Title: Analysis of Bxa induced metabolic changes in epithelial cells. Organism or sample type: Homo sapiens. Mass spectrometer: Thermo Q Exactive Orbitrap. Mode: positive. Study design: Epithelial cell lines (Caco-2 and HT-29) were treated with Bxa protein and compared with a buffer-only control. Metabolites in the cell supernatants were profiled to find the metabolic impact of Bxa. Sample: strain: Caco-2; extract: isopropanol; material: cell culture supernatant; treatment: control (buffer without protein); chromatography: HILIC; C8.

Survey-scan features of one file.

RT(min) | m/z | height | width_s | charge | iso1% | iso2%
7.74 | 588.902 | 7.8e4 | 3 | 1 | 14 | 38
7.74 | 672.864 | 4.7e4 | 3 | - | - | -
7.74 | 740.851 | 2.0e4 | 3 | - | - | -
7.75 | 504.941 | 1.7e5 | 3 | 1 | 9 | 28
7.75 | 572.928 | 7.3e4 | 3 | 1 | 14 | 28
7.75 | 510.006 | 4.9e4 | 3 | 1 | 15 | 29
7.75 | 567.863 | 4.6e4 | 6 | - | - | -
7.75 | 656.890 | 4.6e4 | 3 | - | - | -
7.75 | 719.342 | 3.9e4 | 3 | 1 | 40 | -
7.75 | 661.955 | 3.2e4 | 3 | - | - | -
7.75 | 593.968 | 3.0e4 | 2 | - | - | -
7.75 | 199.973 | 2.3e4 | 4 | - | - | -
7.75 | 488.967 | 1.3e5 | 4 | 1 | 10 | 21
7.75 | 494.032 | 9.4e4 | 3 | 1 | 15 | 22
7.75 | 483.902 | 7.0e4 | 6 | - | - | -
7.75 | 577.994 | 6.6e4 | 3 | 1 | 13 | 33
7.75 | 478.058 | 6.4e4 | 3 | 1 | 13 | 15
7.75 | 546.354 | 6.4e4 | 4 | 1 | 35 | -
7.75 | 562.020 | 5.7e4 | 3 | 1 | 14 | 26
7.75 | 556.954 | 4.3e4 | 3 | - | - | -
7.75 | 645.981 | 3.5e4 | 3 | - | - | -
7.75 | 640.916 | 3.2e4 | 4 | - | - | -
7.75 | 174.896 | 2.3e4 | 7 | - | - | -
7.76 | 472.993 | 5.9e4 | 4 | 1 | 17 | 12
7.76 | 584.312 | 4.1e4 | 3 | 1 | 35 | -
7.76 | 703.368 | 2.3e4 | 3 | 1 | 32 | -
7.76 | 729.942 | 2.2e4 | 3 | - | - | -
7.76 | 551.889 | 2.1e4 | 7 | - | - | -
7.76 | 618.258 | 2.1e4 | 3 | - | - | -
7.76 | 247.991 | 1.1e5 | 5 | - | - | -
7.77 | 582.296 | 1.5e5 | 3 | 1 | 30 | 5
7.77 | 399.940 | 6.4e4 | 7 | - | - | -
7.77 | 546.046 | 3.4e4 | 3 | - | - | -
7.77 | 630.007 | 2.6e4 | 3 | - | - | -
7.77 | 540.980 | 2.2e4 | 3 | - | - | -
7.77 | 315.979 | 1.6e5 | 5 | 1 | 7 | 8
7.77 | 417.872 | 2.9e4 | 3 | - | - | -
7.77 | 462.084 | 2.8e4 | 4 | - | - | -
7.77 | 467.927 | 2.7e4 | 4 | - | - | -
7.77 | 349.885 | 2.2e4 | 3 | - | - | -
7.77 | 566.322 | 2.0e4 | 3 | - | - | -
7.78 | 389.031 | 8.8e4 | 4 | 1 | 10 | -
7.78 | 717.326 | 4.4e4 | 3 | 1 | 37 | -
7.78 | 305.070 | 4.2e4 | 4 | - | - | -
7.78 | 490.925 | 3.1e4 | 3 | - | - | -
7.78 | 383.966 | 2.5e4 | 3 | - | - | -
7.78 | 232.017 | 2.2e4 | 9 | - | - | -
7.78 | 457.019 | 1.9e4 | 4 | - | - | -
7.79 | 338.976 | 9.0e4 | 3 | 1 | 8 | 22
7.79 | 406.964 | 7.4e4 | 3 | 1 | 11 | 22
7.79 | 701.352 | 5.3e4 | 3 | 1 | 30 | -
7.79 | 265.923 | 4.7e4 | 3 | - | - | -
7.79 | 474.951 | 3.9e4 | 3 | - | - | -
7.79 | 480.016 | 3.0e4 | 3 | - | - | -
7.79 | 532.030 | 2.3e4 | 3 | - | - | -
7.79 | 485.860 | 2.2e4 | 4 | - | - | -
7.79 | 548.004 | 2.1e4 | 3 | - | - | -
7.79 | 542.939 | 1.9e4 | 3 | - | - | -
7.79 | 544.339 | 2.0e5 | 4 | 1 | 27 | -
7.79 | 323.002 | 1.9e5 | 3 | 1 | 7 | 14
7.79 | 333.911 | 9.8e4 | 3 | - | - | -
7.79 | 249.949 | 8.4e4 | 4 | - | - | -
7.79 | 644.273 | 6.7e4 | 4 | 1 | 27 | 14
7.79 | 628.299 | 6.2e4 | 3 | 1 | 37 | -
7.79 | 458.977 | 3.7e4 | 3 | - | - | -
7.79 | 464.042 | 3.5e4 | 3 | - | - | -
7.79 | 401.898 | 3.4e4 | 4 | - | - | -
7.79 | 335.014 | 2.9e4 | 4 | - | - | -
7.79 | 100.076 | 2.2e4 | 22 | - | - | -
7.79 | 335.909 | 2.2e4 | 3 | - | - | -
7.79 | 526.965 | 1.9e4 | 4 | - | - | -
7.80 | 317.937 | 1.8e5 | 4 | 1 | 6 | 12
7.80 | 307.028 | 1.6e5 | 3 | 1 | 8 | 8
7.80 | 390.990 | 1.2e5 | 3 | 1 | 10 | 16
7.80 | 375.016 | 9.5e4 | 4 | - | - | -
7.80 | 548.312 | 9.2e4 | 3 | 1 | 29 | -
7.80 | 291.054 | 6.3e4 | 3 | - | - | -
7.80 | 510.356 | 5.9e4 | 3 | 1 | 32 | -
7.80 | 385.924 | 3.4e4 | 5 | - | - | -
7.80 | 448.069 | 3.3e4 | 3 | - | - | -
7.80 | 450.027 | 3.0e4 | 3 | - | - | -
7.80 | 392.948 | 3.0e4 | 3 | - | - | -
7.80 | 324.960 | 3.0e4 | 3 | - | - | -
7.80 | 469.886 | 2.5e4 | 4 | - | - | -
7.80 | 687.336 | 2.5e4 | 3 | 1 | 32 | -
7.80 | 612.325 | 2.0e4 | 3 | 1 | 40 | -
7.80 | 703.310 | 2.0e4 | 3 | - | - | -
7.80 | 518.014 | 1.9e4 | 3 | - | - | -
7.80 | 232.058 | 1.2e5 | 3 | 1 | 9 | 6
7.80 | 308.986 | 1.1e5 | 3 | - | - | -
7.80 | 88.039 | 3.4e4 | 4 | - | - | -
7.80 | 319.040 | 3.1e4 | 6 | - | - | -
7.80 | 434.053 | 3.0e4 | 3 | - | - | -
7.80 | 443.003 | 2.3e4 | 4 | - | - | -
7.80 | 460.935 | 2.1e4 | 3 | - | - | -
7.81 | 176.092 | 1.4e5 | 4 | 1 | 8 | -
7.81 | 297.058 | 1.4e5 | 6 | - | - | -
7.81 | 293.012 | 1.2e5 | 3 | - | - | -
7.81 | 376.974 | 6.3e4 | 3 | - | - | -
7.81 | 361.000 | 5.8e4 | 3 | - | - | -
7.81 | 444.961 | 2.3e4 | 4 | - | - | -
7.81 | 428.987 | 2.1e4 | 4 | - | - | -
7.82 | 301.963 | 1.4e5 | 5 | - | - | -
7.82 | 320.076 | 6.6e4 | 4 | 1 | 13 | -
7.82 | 277.038 | 5.9e4 | 3 | - | - | -
7.82 | 233.975 | 5.1e4 | 4 | - | - | -
7.82 | 266.152 | 3.8e4 | 9 | - | - | -
7.82 | 359.042 | 3.1e4 | 4 | - | - | -
7.82 | 146.118 | 2.2e4 | 4 | - | - | -
7.82 | 150.112 | 1.5e5 | 5 | 1 | 6 | -
7.82 | 196.868 | 2.6e4 | 4 | - | - | -
7.82 | 218.001 | 2.3e4 | 5 | - | - | -
7.83 | 558.296 | 8.0e4 | 3 | 1 | 30 | -
7.83 | 188.068 | 5.4e4 | 6 | - | - | -
7.83 | 369.950 | 2.2e4 | 5 | - | - | -
7.83 | 172.094 | 8.1e4 | 6 | 1 | 9 | -
7.83 | 520.340 | 8.0e4 | 3 | 1 | 28 | -
7.83 | 285.989 | 5.7e4 | 4 | - | - | -
7.83 | 675.336 | 4.5e4 | 4 | 1 | 28 | -
7.83 | 661.321 | 4.5e4 | 3 | 1 | 30 | -
7.83 | 546.296 | 3.9e4 | 4 | 1 | 24 | -
7.83 | 677.295 | 3.0e4 | 3 | - | - | -
7.83 | 542.323 | 2.4e4 | 5 | 1 | 28 | -
7.83 | 345.026 | 2.2e4 | 3 | - | - | -
7.83 | 180.894 | 2.2e4 | 5 | - | - | -
7.84 | 536.303 | 3.4e4 | 4 | - | - | -
7.84 | 645.347 | 2.9e4 | 3 | 1 | 28 | -
7.84 | 453.912 | 2.1e4 | 6 | - | - | -
7.84 | 255.098 | 1.0e5 | 3 | 1 | 13 | -
7.84 | 508.340 | 4.6e4 | 4 | 1 | 25 | -
7.85 | 156.042 | 3.1e4 | 13 | - | - | -
7.86 | 152.071 | 9.0e4 | 9 | 1 | 8 | -
7.86 | 618.258 | 6.6e4 | 4 | 1 | 28 | 11
7.86 | 123.055 | 4.5e4 | 4 | - | - | -
7.86 | 104.107 | 3.6e4 | 3 | - | - | -
7.86 | 462.862 | 2.9e4 | 3 | - | - | -
7.86 | 330.301 | 2.5e4 | 22 | 1 | 26 | -
7.86 | 294.155 | 2.3e4 | 23 | - | - | -
7.86 | 226.952 | 1.3e5 | 4 | - | - | -
7.86 | 194.118 | 2.8e4 | 7 | - | - | -
7.86 | 378.901 | 2.7e4 | 3 | - | - | -
7.86 | 90.091 | 2.6e4 | 9 | - | - | -
7.86 | 310.913 | 2.4e4 | 5 | - | - | -
7.86 | 241.204 | 2.3e4 | 3 | 2 | 33 | -
7.86 | 446.888 | 2.0e4 | 3 | - | - | -
7.87 | 602.284 | 1.9e5 | 4 | 1 | 27 | 5
7.87 | 150.112 | 1.0e5 | 3 | - | - | -
7.87 | 659.362 | 3.8e4 | 4 | 1 | 33 | -
7.87 | 90.977 | 3.7e4 | 6 | - | - | -
7.87 | 197.173 | 2.8e4 | 22 | - | - | -
7.87 | 727.350 | 2.2e4 | 3 | 1 | 27 | -
7.87 | 180.904 | 2.0e4 | 8 | - | - | -
7.87 | 171.084 | 8.8e4 | 9 | 1 | 8 | -
7.87 | 645.326 | 3.9e4 | 2 | 1 | 30 | -
7.87 | 158.964 | 3.8e4 | 5 | - | - | -
7.87 | 300.004 | 3.7e4 | 10 | - | - | -
7.87 | 670.271 | 3.1e4 | 3 | 1 | 36 | -
7.88 | 359.021 | 6.3e4 | 8 | - | - | -
7.88 | 629.352 | 6.2e4 | 2 | 1 | 32 | -
7.88 | 654.297 | 4.9e4 | 2 | 1 | 28 | -
7.88 | 697.339 | 4.3e4 | 2 | 1 | 27 | -
7.88 | 270.156 | 2.0e4 | 2 | - | - | -
7.88 | 148.097 | 1.3e5 | 3 | 1 | 7 | -
7.88 | 301.942 | 1.2e5 | 3 | 1 | 4 | 16
7.88 | 120.102 | 1.2e5 | 3 | - | - | -
7.88 | 532.281 | 1.1e5 | 3 | 1 | 23 | 6
7.88 | 374.995 | 3.4e4 | 4 | - | - | -
7.88 | 244.154 | 3.1e4 | 3 | - | - | -
7.88 | 317.916 | 2.7e4 | 3 | - | - | -
7.88 | 291.033 | 2.4e4 | 7 | - | - | -
7.88 | 353.955 | 2.0e4 | 4 | - | - | -
7.88 | 421.943 | 1.9e4 | 4 | - | - | -
7.88 | 233.954 | 1.9e4 | 5 | - | - | -
7.89 | 584.294 | 2.4e4 | 3 | 1 | 31 | -
7.90 | 217.980 | 3.1e4 | 7 | - | - | -
7.90 | 644.002 | 2.3e4 | 6 | - | - | -
7.90 | 530.359 | 2.0e4 | 3 | - | - | -
7.90 | 470.050 | 2.0e4 | 6 | - | - | -
7.90 | 516.307 | 1.1e5 | 4 | 1 | 27 | -
7.90 | 524.001 | 5.1e4 | 6 | 1 | 11 | 15
7.90 | 508.377 | 4.9e4 | 3 | 1 | 34 | -
7.90 | 360.958 | 3.9e4 | 4 | - | - | -
7.90 | 591.989 | 3.8e4 | 6 | - | - | -
7.90 | 346.982 | 3.3e4 | 6 | - | - | -
7.90 | 412.972 | 3.2e4 | 5 | - | - | -
7.90 | 160.108 | 3.2e4 | 3 | - | - | -
7.90 | 687.044 | 2.9e4 | 6 | - | - | -
7.90 | 651.005 | 2.0e4 | 4 | - | - | -
7.91 | 276.997 | 1.2e5 | 4 | - | - | -
7.91 | 202.006 | 7.2e4 | 7 | - | - | -
7.91 | 678.073 | 6.2e4 | 4 | 1 | 19 | -
7.91 | 396.998 | 6.1e4 | 7 | 1 | 9 | -
7.91 | 635.031 | 6.1e4 | 5 | 1 | 23 | 12
7.91 | 567.044 | 5.5e4 | 4 | 1 | 16 | -
7.91 | 576.015 | 5.0e4 | 7 | 1 | 14 | -
7.91 | 456.014 | 4.3e4 | 4 | - | - | -
7.91 | 480.959 | 3.0e4 | 7 | - | - | -
7.91 | 649.068 | 2.3e4 | 7 | - | - | -
7.91 | 692.110 | 2.3e4 | 6 | - | - | -
7.91 | 694.047 | 2.1e4 | 4 | - | - | -
7.91 | 640.578 | 1.9e4 | 4 | - | - | -
7.91 | 464.985 | 4.5e4 | 7 | - | - | -
7.91 | 504.307 | 3.5e4 | 4 | 1 | 32 | -
7.91 | 454.076 | 3.2e4 | 7 | - | - | -
7.91 | 520.280 | 2.6e4 | 4 | - | - | -
7.92 | 482.325 | 1.1e5 | 3 | 1 | 27 | -
7.92 | 335.106 | 3.7e4 | 4 | - | - | -
7.92 | 610.086 | 2.7e4 | 4 | 1 | 19 | -
7.92 | 746.061 | 2.3e4 | 4 | - | - | -
7.93 | 440.040 | 1.2e5 | 5 | 1 | 10 | 7
7.93 | 483.082 | 8.3e4 | 4 | 1 | 14 | -
7.93 | 594.112 | 7.9e4 | 3 | 1 | 21 | -
7.93 | 705.141 | 6.4e4 | 4 | 1 | 25 | -
7.93 | 773.129 | 4.7e4 | 4 | 1 | 25 | -
7.93 | 402.063 | 3.5e4 | 6 | - | - | -
7.93 | 499.056 | 2.5e4 | 4 | - | - | -
7.93 | 721.115 | 2.1e4 | 4 | - | - | -
7.93 | 581.080 | 2.1e4 | 6 | - | - | -
7.94 | 646.125 | 1.9e5 | 5 | 1 | 16 | 4
7.94 | 535.096 | 1.9e5 | 5 | 1 | 15 | -
7.94 | 578.138 | 1.5e5 | 4 | 1 | 18 | -
7.94 | 388.026 | 1.3e5 | 4 | - | - | -
7.94 | 551.070 | 1.2e5 | 4 | - | - | -
7.94 | 689.168 | 1.0e5 | 4 | 1 | 19 | -
7.94 | 508.027 | 7.9e4 | 6 | 1 | 13 | -
7.94 | 275.059 | 5.3e4 | 7 | - | - | -
7.94 | 386.089 | 5.2e4 | 7 | - | - | -
7.94 | 565.106 | 3.3e4 | 7 | - | - | -
7.94 | 497.119 | 2.6e4 | 4 | - | - | -
7.94 | 608.149 | 2.4e4 | 4 | - | - | -
7.94 | 632.591 | 2.0e4 | 5 | - | - | -
7.94 | 662.099 | 1.3e5 | 4 | 1 | 20 | -
7.94 | 619.057 | 9.5e4 | 6 | 1 | 18 | -
7.94 | 757.155 | 5.7e4 | 5 | 1 | 24 | -
7.94 | 730.087 | 4.9e4 | 5 | - | - | -
7.94 | 84.911 | 4.3e4 | 5 | - | - | -
7.94 | 676.136 | 3.4e4 | 6 | - | - | -
7.94 | 564.604 | 2.2e4 | 4 | - | - | -
7.94 | 598.598 | 2.2e4 | 5 | 2 | 39 | -
7.94 | 620.119 | 2.1e4 | 3 | 2 | 50 | -
7.94 | 719.178 | 2.0e4 | 4 | - | - | -
7.95 | 603.083 | 1.1e5 | 6 | 1 | 17 | -
7.95 | 714.113 | 6.1e4 | 5 | 1 | 19 | -
7.95 | 654.112 | 2.5e4 | 4 | 2 | 60 | -
7.95 | 492.053 | 1.0e5 | 6 | 1 | 13 | -
7.95 | 671.071 | 4.0e4 | 7 | - | - | -
7.95 | 228.196 | 3.3e4 | 17 | - | - | -
7.95 | 633.093 | 2.6e4 | 7 | - | - | -
7.95 | 624.604 | 2.0e4 | 4 | - | - | -
7.96 | 381.024 | 9.3e4 | 7 | 1 | 9 | -
7.96 | 516.999 | 2.0e4 | 7 | - | - | -
7.96 | 590.610 | 2.0e4 | 5 | - | - | -
7.96 | 482.361 | 8.0e4 | 3 | 1 | 28 | -
7.96 | 449.011 | 6.8e4 | 7 | 1 | 12 | -
7.96 | 560.041 | 6.0e4 | 7 | 1 | 15 | -
7.96 | 343.047 | 4.8e4 | 9 | - | - | -
7.96 | 399.251 | 2.8e4 | 20 | - | - | -
7.96 | 782.100 | 2.5e4 | 6 | - | - | -
7.96 | 628.028 | 2.3e4 | 6 | - | - | -
7.96 | 218.139 | 2.0e4 | 6 | - | - | -
7.96 | 522.064 | 1.9e4 | 8 | - | - | -
7.97 | 504.343 | 3.8e4 | 3 | 1 | 30 | -
7.97 | 520.317 | 2.2e4 | 3 | - | - | -
7.98 | 247.140 | 1.3e5 | 3 | 1 | 9 | -
7.98 | 532.973 | 2.2e4 | 8 | - | - | -
7.98 | 120.102 | 1.5e5 | 2 | 1 | 5 | -
7.98 | 90.091 | 9.3e4 | 3 | - | - | -
7.99 | 468.309 | 1.1e5 | 3 | 1 | 28 | -
7.99 | 558.278 | 3.5e4 | 3 | 1 | 31 | -
7.99 | 250.178 | 2.1e4 | 10 | - | - | -
7.99 | 490.291 | 9.7e4 | 3 | 1 | 24 | -
7.99 | 506.265 | 7.6e4 | 3 | 1 | 26 | -
7.99 | 158.092 | 2.9e4 | 3 | - | - | -
8.00 | 226.952 | 9.4e4 | 5 | - | - | -
8.00 | 144.982 | 6.9e4 | 11 | - | - | -
8.00 | 242.926 | 6.7e4 | 4 | - | - | -
8.00 | 172.094 | 4.8e4 | 8 | - | - | -
8.00 | 90.977 | 3.3e4 | 5 | - | - | -
8.00 | 158.118 | 2.7e4 | 21 | - | - | -
8.00 | 258.899 | 2.5e4 | 4 | - | - | -
8.00 | 152.071 | 8.9e4 | 8 | 1 | 10 | -
8.00 | 266.152 | 3.2e4 | 10 | - | - | -
8.00 | 118.065 | 3.1e4 | 23 | - | - | -
8.00 | 141.000 | 2.8e4 | 24 | - | - | -
8.00 | 185.115 | 2.2e4 | 10 | - | - | -
8.01 | 106.086 | 9.3e4 | 5 | - | - | -
8.01 | 176.029 | 4.1e4 | 4 | - | - | -
8.01 | 270.110 | 2.0e4 | 4 | - | - | -
8.02 | 358.037 | 2.4e4 | 3 | - | - | -
8.02 | 330.968 | 2.3e4 | 3 | - | - | -
8.02 | 189.069 | 8.1e4 | 6 | - | - | -
8.02 | 342.063 | 5.2e4 | 3 | - | - | -
8.02 | 254.136 | 4.2e4 | 3 | - | - | -
8.03 | 131.118 | 1.6e5 | 4 | 1 | 6 | -
8.03 | 299.020 | 1.3e5 | 5 | - | - | -
8.03 | 263.096 | 1.2e5 | 4 | 1 | 14 | 5
8.03 | 314.994 | 7.7e4 | 5 | 1 | 9 | -
8.03 | 228.069 | 2.3e4 | 23 | - | - | -
8.03 | 114.091 | 7.0e4 | 4 | - | - | -
8.03 | 344.021 | 6.7e4 | 4 | - | - | -
8.03 | 372.073 | 2.1e4 | 6 | - | - | -
8.03 | 412.009 | 2.0e4 | 4 | - | - | -
8.04 | 328.047 | 1.7e5 | 4 | 1 | 7 | -
8.04 | 271.952 | 7.1e4 | 5 | - | - | -
8.04 | 396.035 | 3.8e4 | 4 | - | - | -
8.04 | 247.007 | 3.2e4 | 4 | - | - | -
8.04 | 482.406 | 2.1e4 | 12 | - | - | -
8.04 | 425.061 | 5.6e4 | 3 | - | - | -
8.04 | 345.005 | 3.6e4 | 4 | - | - | -
8.04 | 590.063 | 2.5e4 | 3 | - | - | -
8.04 | 522.075 | 2.3e4 | 3 | - | - | -
8.04 | 620.073 | 2.1e4 | 3 | - | - | -
8.05 | 133.061 | 1.3e5 | 5 | 1 | 5 | -
8.05 | 135.977 | 1.2e5 | 3 | - | - | -
8.05 | 387.027 | 7.6e4 | 3 | - | - | -
8.05 | 358.000 | 6.0e4 | 3 | - | - | -
8.05 | 479.033 | 5.8e4 | 3 | - | - | -
8.05 | 316.953 | 5.8e4 | 3 | - | - | -
8.05 | 329.031 | 5.4e4 | 4 | - | - | -
8.05 | 576.047 | 5.1e4 | 3 | - | - | -
8.05 | 208.973 | 4.1e4 | 4 | - | - | -
8.05 | 290.013 | 3.8e4 | 3 | - | - | -
8.05 | 565.081 | 3.5e4 | 3 | - | - | -
8.05 | 427.019 | 3.5e4 | 3 | - | - | -
8.05 | 605.074 | 3.4e4 | 3 | - | - | -
8.05 | 374.032 | 3.3e4 | 4 | - | - | -
8.05 | 495.007 | 3.0e4 | 3 | - | - | -
8.05 | 493.049 | 2.9e4 | 4 | - | - | -
8.05 | 450.006 | 2.9e4 | 3 | - | - | -
8.05 | 248.965 | 2.8e4 | 3 | - | - | -
8.05 | 455.014 | 2.2e4 | 3 | - | - | -
8.05 | 673.061 | 2.1e4 | 2 | - | - | -
8.05 | 428.074 | 2.0e4 | 3 | - | - | -
8.05 | 287.926 | 2.0e4 | 5 | - | - | -
8.05 | 484.041 | 2.0e4 | 3 | - | - | -
8.06 | 371.053 | 1.7e5 | 3 | 1 | 7 | -
8.06 | 217.017 | 1.5e5 | 3 | - | - | -
8.06 | 255.978 | 1.3e5 | 5 | 1 | 5 | -
8.06 | 177.025 | 1.3e5 | 4 | - | - | -
8.06 | 411.045 | 1.2e5 | 3 | 1 | 9 | -
8.06 | 192.999 | 1.1e5 | 4 | - | - | -
8.06 | 358.058 | 8.4e4 | 3 | 1 | 8 | -
8.06 | 76.039 | 7.7e4 | 4 | - | - | -
8.06 | 342.026 | 7.0e4 | 3 | - | - | -
8.06 | 151.951 | 5.6e4 | 4 | - | - | -
8.06 | 468.067 | 5.3e4 | 2 | - | - | -
8.06 | 508.059 | 5.2e4 | 2 | - | - | -
8.06 | 274.039 | 4.6e4 | 3 | - | - | -
8.06 | 397.993 | 4.2e4 | 3 | - | - | -
8.06 | 439.040 | 4.2e4 | 3 | - | - | -
8.06 | 155.043 | 3.9e4 | 3 | - | - | -
8.06 | 345.979 | 3.7e4 | 3 | - | - | -
8.06 | 536.055 | 3.6e4 | 2 | - | - | -
8.06 | 633.068 | 3.2e4 | 3 | - | - | -
8.06 | 134.117 | 3.1e4 | 4 | - | - | -
8.06 | 592.021 | 2.7e4 | 2 | - | - | -
8.06 | 352.992 | 2.6e4 | 3 | - | - | -
8.06 | 426.045 | 2.2e4 | 4 | - | - | -
8.06 | 662.095 | 2.0e4 | 2 | - | - | -
8.06 | 438.379 | 2.0e4 | 13 | - | - | -
8.06 | 552.028 | 2.0e4 | 3 | - | - | -
8.06 | 382.019 | 8.9e4 | 3 | - | - | -
8.06 | 232.991 | 8.8e4 | 3 | - | - | -
8.06 | 231.033 | 7.4e4 | 4 | - | - | -
8.06 | 569.434 | 3.9e4 | 5 | 1 | 35 | -
8.06 | 261.044 | 2.9e4 | 3 | - | - | -
8.06 | 455.072 | 2.9e4 | 3 | - | - | -
8.06 | 547.020 | 2.7e4 | 3 | - | - | -
8.06 | 420.980 | 2.1e4 | 4 | - | - | -
8.06 | 313.000 | 2.0e4 | 5 | - | - | -
8.07 | 175.119 | 2.5e4 | 4 | - | - | -
8.07 | 244.129 | 2.2e4 | 4 | - | - | -
8.07 | 647.084 | 2.1e4 | 3 | - | - | -
8.07 | 180.087 | 4.4e4 | 12 | - | - | -
8.08 | 482.083 | 3.8e4 | 3 | - | - | -
8.08 | 550.070 | 3.0e4 | 3 | - | - | -
8.08 | 125.986 | 2.5e4 | 11 | - | - | -
8.08 | 385.069 | 1.7e5 | 2 | 1 | 8 | -
8.08 | 401.042 | 5.9e4 | 3 | - | - | -
8.08 | 453.056 | 4.4e4 | 3 | - | - | -
8.08 | 442.090 | 3.6e4 | 2 | - | - | -
8.08 | 496.098 | 2.3e4 | 2 | - | - | -
8.08 | 469.030 | 2.0e4 | 2 | - | - | -
8.08 | 467.072 | 1.9e4 | 2 | - | - | -
8.09 | 356.042 | 1.1e5 | 2 | 1 | 7 | -
8.09 | 399.084 | 8.0e4 | 2 | - | - | -
8.09 | 288.054 | 7.1e4 | 2 | - | - | -
8.09 | 372.016 | 6.0e4 | 2 | - | - | -
8.09 | 222.108 | 5.8e4 | 3 | - | - | -
8.09 | 123.080 | 4.4e4 | 13 | - | - | -
8.09 | 304.028 | 4.0e4 | 3 | - | - | -
8.09 | 370.058 | 3.6e4 | 2 | - | - | -
8.09 | 429.095 | 3.2e4 | 2 | - | - | -
8.09 | 553.120 | 2.6e4 | 2 | - | - | -
8.09 | 415.058 | 2.4e4 | 2 | - | - | -
8.09 | 621.107 | 2.3e4 | 1 | - | - | -
8.09 | 445.289 | 2.2e4 | 4 | 2 | 41 | -
8.09 | 424.029 | 1.9e4 | 2 | 3 | 61 | -
8.10 | 472.080 | 5.8e4 | 2 | - | - | -
8.10 | 524.093 | 4.9e4 | 2 | - | - | -
